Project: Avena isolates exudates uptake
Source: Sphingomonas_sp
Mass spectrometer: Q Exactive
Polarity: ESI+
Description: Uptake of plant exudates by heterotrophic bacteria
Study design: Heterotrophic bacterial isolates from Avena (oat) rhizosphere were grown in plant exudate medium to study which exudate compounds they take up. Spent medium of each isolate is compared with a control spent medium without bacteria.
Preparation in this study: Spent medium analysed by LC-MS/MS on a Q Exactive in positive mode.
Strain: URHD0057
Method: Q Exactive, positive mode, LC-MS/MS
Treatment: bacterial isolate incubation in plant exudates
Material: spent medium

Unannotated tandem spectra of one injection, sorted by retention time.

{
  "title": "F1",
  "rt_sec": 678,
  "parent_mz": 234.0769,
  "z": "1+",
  "mz_array": [112.0239, 112.0738, 144.9935, 174.0766, 192.2113, 214.8342, 229.2097, 234.0771],
  "intensity_array": [49, 345, 999, 47, 47, 46, 43, 461]
}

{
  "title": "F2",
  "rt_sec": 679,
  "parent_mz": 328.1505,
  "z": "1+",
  "mz_array": [98.9847, 114.0555, 152.8613, 174.9920, 176.9900, 227.1029, 237.9385, 328.1506],
  "intensity_array": [999, 240, 46, 111, 49, 759, 46, 513]
}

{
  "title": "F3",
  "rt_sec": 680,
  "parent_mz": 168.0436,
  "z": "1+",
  "mz_array": [126.0225, 149.0244, 151.0177, 168.0439],
  "intensity_array": [828, 118, 100, 999]
}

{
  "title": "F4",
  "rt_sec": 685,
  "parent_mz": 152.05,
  "mz_array": [58.0661, 59.0740, 84.1127, 132.8305, 152.0476],
  "intensity_array": [251, 334, 32, 37, 999]
}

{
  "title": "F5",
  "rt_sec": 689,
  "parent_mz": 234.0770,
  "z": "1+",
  "mz_array": [112.0740, 144.9935, 234.0774],
  "intensity_array": [399, 999, 539]
}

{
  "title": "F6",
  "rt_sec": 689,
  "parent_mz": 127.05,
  "mz_array": [81.0456, 108.0122, 109.0402, 127.0508],
  "intensity_array": [424, 135, 27, 999]
}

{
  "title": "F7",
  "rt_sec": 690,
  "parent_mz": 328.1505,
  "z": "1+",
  "mz_array": [98.9849, 114.0557, 124.1343, 174.9925, 185.0932, 196.0717, 227.1031, 228.1067, 288.1470, 328.1505],
  "intensity_array": [714, 430, 40, 164, 47, 370, 999, 64, 42, 682]
}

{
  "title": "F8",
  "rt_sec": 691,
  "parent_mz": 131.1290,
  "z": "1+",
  "mz_array": [60.0567, 72.0817, 86.0608, 114.1032, 131.1297],
  "intensity_array": [431, 999, 231, 245, 115]
}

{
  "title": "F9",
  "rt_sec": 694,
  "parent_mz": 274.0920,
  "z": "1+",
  "mz_array": [84.0455, 97.0291, 114.0555, 127.0395, 130.0505, 142.0504, 226.0717, 238.0717, 256.0817, 274.0922],
  "intensity_array": [49, 863, 67, 61, 999, 219, 182, 363, 79, 79]
}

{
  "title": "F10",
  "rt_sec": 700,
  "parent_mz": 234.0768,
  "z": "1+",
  "mz_array": [88.0223, 107.9826, 112.0739, 144.9931, 234.0769],
  "intensity_array": [71, 44, 324, 999, 362]
}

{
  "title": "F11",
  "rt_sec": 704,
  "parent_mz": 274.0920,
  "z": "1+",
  "mz_array": [84.0451, 97.0291, 109.0290, 130.0502, 132.9203, 142.0506, 192.0643, 195.8766, 226.0716, 238.0719, 256.0816],
  "intensity_array": [102, 872, 61, 999, 65, 77, 67, 62, 112, 444, 129]
}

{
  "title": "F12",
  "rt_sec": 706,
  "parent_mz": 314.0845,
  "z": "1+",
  "mz_array": [91.0551, 149.0246, 224.0545, 296.0738, 314.0855],
  "intensity_array": [558, 97, 70, 382, 999]
}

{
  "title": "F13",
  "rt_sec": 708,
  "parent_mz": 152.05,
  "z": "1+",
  "mz_array": [58.0662, 59.0740, 61.9898, 98.9305, 149.8822, 152.0476],
  "intensity_array": [267, 364, 32, 31, 32, 999]
}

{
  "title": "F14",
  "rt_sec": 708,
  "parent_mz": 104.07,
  "mz_array": [58.0662, 69.0345, 86.0609, 87.0449, 104.0714],
  "intensity_array": [51, 285, 294, 999, 65]
}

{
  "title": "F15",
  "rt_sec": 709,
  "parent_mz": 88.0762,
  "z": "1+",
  "mz_array": [70.0661, 72.0452, 72.0817, 88.0765],
  "intensity_array": [298, 52, 100, 999]
}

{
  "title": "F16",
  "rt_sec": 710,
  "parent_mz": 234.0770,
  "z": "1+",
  "mz_array": [73.9193, 112.0739, 115.9559, 144.9934, 234.0776],
  "intensity_array": [53, 234, 58, 999, 385]
}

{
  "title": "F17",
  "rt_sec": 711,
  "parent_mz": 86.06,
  "mz_array": [53.0033, 68.0505, 69.0344, 86.0608],
  "intensity_array": [59, 56, 999, 310]
}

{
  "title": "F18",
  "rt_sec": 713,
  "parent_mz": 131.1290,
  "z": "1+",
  "mz_array": [60.0567, 69.0709, 72.0817, 114.0917, 114.1032, 131.1298],
  "intensity_array": [353, 74, 999, 91, 247, 142]
}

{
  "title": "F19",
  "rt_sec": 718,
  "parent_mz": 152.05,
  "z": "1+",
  "mz_array": [58.0662, 59.0740, 123.1467, 136.8353, 152.0474],
  "intensity_array": [260, 307, 27, 27, 999]
}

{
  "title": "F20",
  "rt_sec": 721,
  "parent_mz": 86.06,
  "mz_array": [53.0033, 68.0504, 69.0345, 86.0609],
  "intensity_array": [50, 55, 999, 271]
}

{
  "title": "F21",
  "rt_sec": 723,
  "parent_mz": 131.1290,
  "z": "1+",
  "mz_array": [60.0567, 72.0817, 114.1033, 131.1293],
  "intensity_array": [369, 999, 249, 129]
}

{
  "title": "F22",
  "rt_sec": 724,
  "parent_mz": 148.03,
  "mz_array": [65.0396, 112.0762, 121.0290, 131.9460],
  "intensity_array": [160, 108, 999, 67]
}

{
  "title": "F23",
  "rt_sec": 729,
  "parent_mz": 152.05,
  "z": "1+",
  "mz_array": [58.0662, 59.0740, 91.0640, 152.0473],
  "intensity_array": [278, 360, 30, 999]
}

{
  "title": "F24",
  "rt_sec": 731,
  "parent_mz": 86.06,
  "mz_array": [53.0033, 68.0505, 69.0345, 86.0609],
  "intensity_array": [56, 54, 999, 436]
}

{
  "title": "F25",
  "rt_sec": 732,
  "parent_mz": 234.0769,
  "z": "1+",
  "mz_array": [52.9537, 57.0683, 112.0738, 121.8331, 144.9933, 179.9496, 220.1729, 221.9563, 234.0770],
  "intensity_array": [49, 52, 316, 75, 999, 62, 72, 74, 438]
}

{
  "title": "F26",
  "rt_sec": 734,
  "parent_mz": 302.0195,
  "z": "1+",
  "mz_array": [55.9354, 70.0028, 70.0661, 71.9305, 72.9381, 90.9483, 99.9489, 112.1002, 114.9358, 130.9669, 132.9462, 174.0083, 299.2850, 302.0197],
  "intensity_array": [54, 48, 181, 56, 173, 86, 61, 999, 105, 75, 80, 58, 50, 86]
}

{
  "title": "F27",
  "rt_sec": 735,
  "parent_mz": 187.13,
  "mz_array": [83.0865, 88.0224, 187.1268],
  "intensity_array": [139, 999, 430]
}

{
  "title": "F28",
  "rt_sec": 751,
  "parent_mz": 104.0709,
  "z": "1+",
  "mz_array": [58.0661, 69.0344, 86.0610, 87.0450],
  "intensity_array": [51, 205, 351, 999]
}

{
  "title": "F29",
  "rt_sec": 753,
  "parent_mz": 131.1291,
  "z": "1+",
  "mz_array": [60.0567, 72.0818, 114.1033, 131.1295],
  "intensity_array": [443, 999, 256, 165]
}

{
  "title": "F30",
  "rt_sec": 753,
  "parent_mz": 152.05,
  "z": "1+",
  "mz_array": [58.0663, 59.0740, 85.1181, 147.8881, 152.0478],
  "intensity_array": [301, 230, 38, 36, 999]
}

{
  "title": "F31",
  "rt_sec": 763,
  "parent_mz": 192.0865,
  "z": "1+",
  "mz_array": [73.0467, 88.0402, 114.0553, 132.0660, 146.0817, 192.0870],
  "intensity_array": [45, 325, 68, 869, 999, 468]
}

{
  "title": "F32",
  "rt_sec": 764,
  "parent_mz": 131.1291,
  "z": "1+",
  "mz_array": [60.0567, 72.0817, 114.1031, 131.1296],
  "intensity_array": [393, 999, 219, 172]
}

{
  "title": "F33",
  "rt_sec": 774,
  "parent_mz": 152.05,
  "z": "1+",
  "mz_array": [54.0488, 56.9635, 58.0662, 59.0741, 69.9355, 89.8969, 128.1656, 152.0478],
  "intensity_array": [26, 25, 328, 301, 29, 32, 32, 999]
}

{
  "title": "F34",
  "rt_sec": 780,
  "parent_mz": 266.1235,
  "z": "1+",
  "mz_array": [86.0609, 87.0449, 97.0294, 98.0609, 104.0713, 116.0710, 182.0822, 230.1030, 248.1136, 249.1168, 266.1240],
  "intensity_array": [140, 78, 45, 156, 83, 109, 96, 162, 999, 65, 169]
}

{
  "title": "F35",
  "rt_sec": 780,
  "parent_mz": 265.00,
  "mz_array": [86.0609, 98.0609, 116.0710, 182.0819, 230.1030, 241.9887, 248.1135],
  "intensity_array": [44, 42, 55, 54, 153, 299, 999]
}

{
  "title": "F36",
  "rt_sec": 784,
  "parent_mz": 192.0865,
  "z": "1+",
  "mz_array": [88.0400, 132.0659, 146.0814, 192.0876],
  "intensity_array": [93, 999, 624, 515]
}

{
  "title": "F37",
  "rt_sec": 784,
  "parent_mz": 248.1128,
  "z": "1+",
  "mz_array": [86.0609, 87.0449, 98.0609, 104.0712, 116.0714, 144.0655, 182.0814, 184.8696, 230.1027, 248.1139],
  "intensity_array": [261, 79, 384, 98, 245, 77, 95, 54, 253, 999]
}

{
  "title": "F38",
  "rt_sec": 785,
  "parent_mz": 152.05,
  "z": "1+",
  "mz_array": [58.0663, 59.0741, 93.8846, 94.0868, 143.8640, 152.0478],
  "intensity_array": [259, 357, 32, 30, 29, 999]
}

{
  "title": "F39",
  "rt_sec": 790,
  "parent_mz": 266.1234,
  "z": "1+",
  "mz_array": [86.0609, 97.0292, 98.0610, 104.0711, 116.0712, 127.0387, 164.9118, 182.0816, 230.1030, 241.9873, 248.1136, 249.1185, 266.1246],
  "intensity_array": [181, 50, 168, 46, 88, 45, 46, 77, 158, 159, 999, 44, 248]
}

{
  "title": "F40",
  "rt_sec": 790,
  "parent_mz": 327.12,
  "mz_array": [98.9850, 174.9925, 309.1056, 327.1167],
  "intensity_array": [999, 418, 91, 298]
}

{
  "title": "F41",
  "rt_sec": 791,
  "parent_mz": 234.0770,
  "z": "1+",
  "mz_array": [112.0740, 144.9933, 154.8229, 164.9996, 175.8664, 234.0775],
  "intensity_array": [364, 999, 46, 46, 63, 534]
}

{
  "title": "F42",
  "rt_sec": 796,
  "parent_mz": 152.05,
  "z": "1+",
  "mz_array": [53.9493, 58.0662, 59.0741, 99.0217, 152.0475],
  "intensity_array": [31, 315, 287, 27, 999]
}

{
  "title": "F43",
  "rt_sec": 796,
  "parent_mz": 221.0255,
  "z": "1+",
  "mz_array": [62.9827, 87.9777, 105.0041, 117.9882, 160.9938],
  "intensity_array": [104, 347, 205, 662, 999]
}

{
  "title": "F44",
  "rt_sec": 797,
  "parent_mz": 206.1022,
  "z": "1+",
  "mz_array": [57.0709, 60.0454, 80.0502, 110.0607, 114.0556, 116.0535, 122.0607, 124.0762, 140.0706, 149.0240, 152.0710, 170.0816, 188.0922, 206.1028],
  "intensity_array": [30, 70, 60, 76, 33, 58, 118, 32, 76, 81, 77, 211, 225, 999]
}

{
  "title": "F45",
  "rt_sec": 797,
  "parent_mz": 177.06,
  "mz_array": [61.0407, 74.0245, 88.0224, 117.0302, 149.0239],
  "intensity_array": [999, 58, 223, 69, 192]
}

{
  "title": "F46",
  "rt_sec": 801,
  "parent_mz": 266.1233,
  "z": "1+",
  "mz_array": [86.0611, 98.0609, 104.1079, 116.0710, 160.9507, 209.0063, 222.7610, 241.9898, 248.1137],
  "intensity_array": [125, 110, 81, 105, 64, 61, 63, 84, 999]
}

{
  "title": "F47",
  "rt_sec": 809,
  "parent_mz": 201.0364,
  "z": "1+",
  "mz_array": [83.0225, 84.0195, 84.0256, 85.0267, 139.0114, 140.0155, 201.0375],
  "intensity_array": [601, 77, 119, 31, 35, 55, 999]
}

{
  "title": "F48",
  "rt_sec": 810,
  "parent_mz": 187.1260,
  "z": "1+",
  "mz_array": [83.0865, 88.0224, 187.1267],
  "intensity_array": [168, 999, 353]
}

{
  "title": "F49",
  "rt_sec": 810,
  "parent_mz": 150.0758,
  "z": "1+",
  "mz_array": [60.0455, 69.0345, 86.0609, 87.0449, 104.0713, 114.0555, 115.0396, 121.0290, 132.0658, 150.0765],
  "intensity_array": [149, 380, 193, 999, 133, 45, 112, 80, 147, 343]
}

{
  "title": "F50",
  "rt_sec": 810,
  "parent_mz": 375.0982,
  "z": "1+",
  "mz_array": [83.0225, 139.0119, 199.0444],
  "intensity_array": [999, 186, 568]
}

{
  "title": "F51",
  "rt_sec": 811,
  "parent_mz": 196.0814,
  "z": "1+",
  "mz_array": [50.9595, 87.0578, 89.0606, 103.0397, 121.0500, 175.1395, 178.0200],
  "intensity_array": [48, 54, 281, 999, 519, 68, 61]
}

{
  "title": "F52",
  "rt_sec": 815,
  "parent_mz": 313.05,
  "mz_array": [91.0550, 102.8849, 149.0240, 150.0779, 296.7349, 313.0512],
  "intensity_array": [999, 59, 395, 285, 70, 551]
}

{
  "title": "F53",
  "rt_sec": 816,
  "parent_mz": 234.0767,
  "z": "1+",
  "mz_array": [112.0739, 144.9934, 173.0511, 234.0775],
  "intensity_array": [330, 999, 52, 533]
}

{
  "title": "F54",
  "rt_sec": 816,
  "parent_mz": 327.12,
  "mz_array": [98.9849, 174.9924, 250.9993, 327.1176],
  "intensity_array": [999, 154, 51, 422]
}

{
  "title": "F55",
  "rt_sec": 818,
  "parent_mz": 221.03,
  "mz_array": [87.9778, 105.0041, 117.9881, 160.9938],
  "intensity_array": [302, 148, 583, 999]
}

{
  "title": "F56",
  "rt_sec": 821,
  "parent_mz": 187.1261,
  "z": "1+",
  "mz_array": [83.0864, 88.0224, 104.9929, 187.1270],
  "intensity_array": [154, 999, 91, 450]
}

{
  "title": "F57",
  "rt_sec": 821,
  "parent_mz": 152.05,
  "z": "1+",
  "mz_array": [58.0663, 59.0741, 69.0342, 138.0352, 152.0476],
  "intensity_array": [364, 453, 30, 42, 999]
}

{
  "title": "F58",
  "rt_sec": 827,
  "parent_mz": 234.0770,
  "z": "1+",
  "mz_array": [112.0740, 144.9935, 234.0778],
  "intensity_array": [311, 999, 578]
}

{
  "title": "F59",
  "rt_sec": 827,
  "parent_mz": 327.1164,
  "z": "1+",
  "mz_array": [98.9849, 104.8851, 174.9927, 251.0007, 327.1171],
  "intensity_array": [999, 43, 206, 48, 161]
}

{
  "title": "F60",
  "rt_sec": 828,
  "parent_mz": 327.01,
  "mz_array": [63.9867, 68.0245, 98.9848, 109.1296, 174.9926, 199.0248, 240.8502],
  "intensity_array": [46, 50, 999, 49, 251, 65, 55]
}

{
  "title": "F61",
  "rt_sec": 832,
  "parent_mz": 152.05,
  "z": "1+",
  "mz_array": [58.0662, 59.0740, 123.9952, 152.0476],
  "intensity_array": [290, 307, 26, 999]
}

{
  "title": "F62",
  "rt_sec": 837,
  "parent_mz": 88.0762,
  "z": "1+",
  "mz_array": [70.0661, 72.0453, 72.0817, 88.0765],
  "intensity_array": [307, 47, 110, 999]
}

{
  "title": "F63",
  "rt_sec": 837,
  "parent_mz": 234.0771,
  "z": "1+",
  "mz_array": [88.0221, 112.0739, 144.9934, 234.0774],
  "intensity_array": [69, 331, 999, 508]
}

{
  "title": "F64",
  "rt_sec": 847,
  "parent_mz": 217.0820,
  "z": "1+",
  "mz_array": [56.0505, 58.0662, 70.0662, 102.0556, 111.0449, 143.0822, 155.0708, 171.0772, 173.0814, 189.0876, 217.0825],
  "intensity_array": [56, 184, 41, 999, 91, 268, 56, 114, 45, 918, 178]
}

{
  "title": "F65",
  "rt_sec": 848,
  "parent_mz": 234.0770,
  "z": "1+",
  "mz_array": [112.0740, 144.9933, 234.0774],
  "intensity_array": [372, 999, 632]
}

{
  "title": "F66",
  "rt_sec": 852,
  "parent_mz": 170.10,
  "mz_array": [72.0454, 83.0865, 89.0717, 92.0501, 170.0966],
  "intensity_array": [594, 67, 934, 56, 999]
}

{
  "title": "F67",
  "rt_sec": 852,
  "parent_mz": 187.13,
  "mz_array": [83.0863, 88.0224, 104.9929, 142.0697, 187.1269],
  "intensity_array": [126, 999, 95, 45, 432]
}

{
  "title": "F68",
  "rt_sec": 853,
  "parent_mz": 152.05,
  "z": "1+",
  "mz_array": [58.0661, 59.0740, 100.0992, 119.9290, 134.0609, 152.0478],
  "intensity_array": [279, 341, 28, 28, 27, 999]
}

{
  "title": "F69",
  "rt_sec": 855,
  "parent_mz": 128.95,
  "mz_array": [60.0409, 62.9826, 84.0460, 99.9101, 101.1022, 112.0765, 128.9540],
  "intensity_array": [61, 324, 58, 61, 58, 91, 999]
}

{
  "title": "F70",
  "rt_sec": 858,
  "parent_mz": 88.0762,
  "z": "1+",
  "mz_array": [70.0661, 72.0453, 72.0817, 88.0765],
  "intensity_array": [334, 31, 104, 999]
}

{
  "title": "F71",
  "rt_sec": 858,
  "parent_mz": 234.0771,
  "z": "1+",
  "mz_array": [112.0738, 128.9533, 144.9932, 234.0773],
  "intensity_array": [384, 50, 999, 594]
}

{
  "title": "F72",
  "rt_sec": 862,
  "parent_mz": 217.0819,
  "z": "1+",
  "mz_array": [56.0506, 58.0661, 102.0557, 111.0448, 143.0822, 145.0976, 155.0707, 171.0769, 173.0813, 189.0874, 191.8283, 217.0834],
  "intensity_array": [83, 98, 999, 80, 328, 65, 200, 76, 74, 868, 53, 181]
}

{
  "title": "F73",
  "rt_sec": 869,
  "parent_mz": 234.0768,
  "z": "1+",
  "mz_array": [112.0739, 143.0186, 144.9934, 212.8333, 234.0780],
  "intensity_array": [310, 50, 999, 44, 581]
}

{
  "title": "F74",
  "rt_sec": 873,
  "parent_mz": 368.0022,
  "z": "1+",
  "mz_array": [64.0401, 74.9451, 121.0742, 130.1196, 137.0664, 153.0486, 160.1992, 162.1115, 177.1956, 243.8634, 278.0073, 368.0034],
  "intensity_array": [38, 48, 102, 44, 43, 52, 51, 44, 46, 50, 213, 999]
}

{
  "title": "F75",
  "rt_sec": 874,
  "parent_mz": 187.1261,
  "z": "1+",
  "mz_array": [83.0865, 88.0224, 187.1268],
  "intensity_array": [132, 999, 313]
}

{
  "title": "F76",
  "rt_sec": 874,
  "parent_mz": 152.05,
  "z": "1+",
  "mz_array": [58.0662, 59.0740, 70.0100, 119.8443, 152.0477],
  "intensity_array": [258, 392, 27, 29, 999]
}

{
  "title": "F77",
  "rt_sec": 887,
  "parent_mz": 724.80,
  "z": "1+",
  "mz_array": [136.9406, 234.9180, 332.8955],
  "intensity_array": [999, 583, 206]
}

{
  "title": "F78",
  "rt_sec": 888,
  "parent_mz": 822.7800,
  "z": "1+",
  "mz_array": [136.9406, 234.9177, 332.8952, 528.8467],
  "intensity_array": [999, 832, 315, 41]
}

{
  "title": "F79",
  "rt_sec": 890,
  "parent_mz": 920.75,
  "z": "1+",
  "mz_array": [136.9406, 234.8947, 234.9178, 332.8952, 528.8471],
  "intensity_array": [999, 41, 858, 316, 88]
}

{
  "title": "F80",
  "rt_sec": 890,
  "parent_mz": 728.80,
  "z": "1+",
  "mz_array": [87.9271, 136.9406, 138.9382, 234.9167, 236.9155, 334.8936, 335.7719, 356.9172, 442.3096, 489.2623, 505.2433],
  "intensity_array": [58, 999, 537, 449, 466, 122, 83, 66, 64, 66, 65]
}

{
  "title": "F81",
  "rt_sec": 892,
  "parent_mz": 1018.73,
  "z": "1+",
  "mz_array": [136.9406, 234.9178, 332.8948, 430.8718, 528.8513, 626.8221],
  "intensity_array": [584, 999, 486, 72, 80, 58]
}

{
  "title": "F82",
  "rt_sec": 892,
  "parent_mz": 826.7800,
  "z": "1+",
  "mz_array": [87.8800, 136.9405, 138.9384, 144.8717, 202.8620, 234.9176, 236.0804, 236.9155, 238.9156, 307.2992, 330.8108, 332.8952, 334.8925, 383.8531],
  "intensity_array": [59, 999, 417, 57, 50, 565, 67, 480, 57, 57, 53, 61, 80, 58]
}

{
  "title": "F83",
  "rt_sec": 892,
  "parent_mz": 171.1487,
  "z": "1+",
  "mz_array": [72.0453, 83.0867, 89.0718, 171.1496],
  "intensity_array": [505, 63, 999, 865]
}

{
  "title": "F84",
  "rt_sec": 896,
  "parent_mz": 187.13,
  "mz_array": [83.0865, 88.0223, 117.0477, 132.0524, 187.1270],
  "intensity_array": [231, 999, 44, 45, 416]
}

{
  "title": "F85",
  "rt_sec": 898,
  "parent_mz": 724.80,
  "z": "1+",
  "mz_array": [136.9406, 234.9178, 332.8951],
  "intensity_array": [999, 549, 178]
}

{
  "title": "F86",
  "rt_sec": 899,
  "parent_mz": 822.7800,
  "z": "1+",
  "mz_array": [136.9406, 234.9177, 332.8951, 528.8492],
  "intensity_array": [999, 747, 257, 53]
}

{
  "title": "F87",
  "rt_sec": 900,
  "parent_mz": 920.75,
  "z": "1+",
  "mz_array": [136.9405, 234.9176, 332.8947, 528.8474, 626.8221],
  "intensity_array": [908, 999, 348, 56, 69]
}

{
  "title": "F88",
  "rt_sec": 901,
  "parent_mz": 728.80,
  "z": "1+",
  "mz_array": [136.9406, 138.9388, 234.9177, 236.9155, 241.8786, 287.1611, 332.8937, 334.8916, 336.8896, 400.4912, 496.4561, 523.7097],
  "intensity_array": [999, 595, 436, 499, 47, 49, 63, 188, 49, 50, 66, 56]
}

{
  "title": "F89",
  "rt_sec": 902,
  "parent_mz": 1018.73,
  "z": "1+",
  "mz_array": [136.9405, 234.9176, 332.8947, 430.8733, 528.8470, 626.8240],
  "intensity_array": [652, 999, 455, 75, 92, 70]
}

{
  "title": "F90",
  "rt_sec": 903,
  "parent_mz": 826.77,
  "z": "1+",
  "mz_array": [136.9406, 138.9387, 234.9181, 236.9160, 238.9138, 332.8947, 334.8919, 555.8340],
  "intensity_array": [999, 502, 470, 624, 67, 91, 229, 60]
}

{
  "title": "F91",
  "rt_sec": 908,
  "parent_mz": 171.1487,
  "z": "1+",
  "mz_array": [72.0454, 83.0863, 89.0718, 171.1498],
  "intensity_array": [536, 48, 999, 879]
}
